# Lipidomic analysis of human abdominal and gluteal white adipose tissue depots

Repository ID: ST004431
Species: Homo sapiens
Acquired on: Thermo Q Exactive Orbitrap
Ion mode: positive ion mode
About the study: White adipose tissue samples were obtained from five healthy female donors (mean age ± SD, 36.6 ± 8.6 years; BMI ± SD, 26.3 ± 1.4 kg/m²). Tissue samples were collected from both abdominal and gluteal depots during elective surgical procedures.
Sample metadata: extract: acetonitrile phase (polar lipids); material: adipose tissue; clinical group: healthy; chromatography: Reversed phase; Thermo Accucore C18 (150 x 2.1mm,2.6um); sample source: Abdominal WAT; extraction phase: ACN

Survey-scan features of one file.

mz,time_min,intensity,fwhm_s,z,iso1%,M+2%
325.9177,33.72,2.5e4,57,-,-,-
752.7413,33.72,2.4e4,30,-,-,-
678.7983,33.72,2.4e4,89,-,-,-
616.7677,33.72,2.1e4,30,-,-,-
542.8242,33.76,2.2e4,52,-,-,-
384.2969,33.76,1.5e4,14,-,-,-
306.8725,33.81,1.9e4,60,-,-,-
746.7856,33.81,1.8e4,22,-,-,-
433.8982,33.85,2.5e4,87,-,-,-
419.8832,33.85,1.9e4,49,-,-,-
440.8110,33.90,2.5e4,66,-,-,-
549.3817,33.90,2.0e4,36,-,-,-
358.2958,33.90,1.9e4,47,-,-,-
288.8618,33.90,1.8e4,44,-,-,-
337.2360,33.90,1.8e4,35,-,-,-
360.2389,33.90,1.7e4,36,-,-,-
314.1969,33.90,1.6e4,44,-,-,-
610.8106,33.94,3.3e4,82,-,-,-
637.4039,33.99,2.6e4,16,3,110,-
637.9060,33.99,2.6e4,35,-,-,-
318.1917,33.99,2.0e4,84,-,-,-
445.9611,33.99,1.9e4,36,-,-,-
402.2346,33.99,1.7e4,16,-,-,-
470.8229,34.04,2.4e4,67,-,-,-
696.4398,34.13,2.0e4,30,-,-,-
272.2309,34.17,2.0e4,41,-,-,-
359.9535,34.17,2.0e4,60,-,-,-
340.2604,34.22,2.1e4,76,-,-,-
752.8015,34.22,1.9e4,30,-,-,-
490.3756,34.22,1.9e4,35,-,-,-
391.9200,34.22,1.9e4,62,-,-,-
639.7745,34.22,1.9e4,49,-,-,-
313.1641,34.22,1.5e4,19,-,-,-
659.5849,34.26,2.4e4,33,-,-,-
571.7870,34.26,2.2e4,52,-,-,-
340.2854,34.26,1.9e4,35,-,-,-
445.9608,34.26,1.9e4,19,-,-,-
257.1631,34.26,1.8e4,27,-,-,-
357.8544,34.31,1.5e4,35,-,-,-
592.3741,34.35,2.0e4,30,-,-,-
447.7845,34.35,1.8e4,46,-,-,-
292.9157,34.44,1.8e4,19,-,-,-
527.8695,34.49,2.4e4,21,-,-,-
307.2477,34.49,1.9e4,29,-,-,-
629.8060,34.49,1.7e4,24,-,-,-
296.2076,34.53,1.6e4,13,-,-,-
696.7884,34.58,2.0e4,32,-,-,-
484.3458,34.58,1.8e4,27,-,-,-
261.1320,34.58,1.8e4,37,-,-,-
280.2127,34.62,1.8e4,46,-,-,-
337.2361,34.62,1.7e4,19,-,-,-
646.4568,34.71,1.7e4,19,-,-,-
417.3463,34.71,1.5e4,27,-,-,-
360.1513,34.75,1.8e4,35,-,-,-
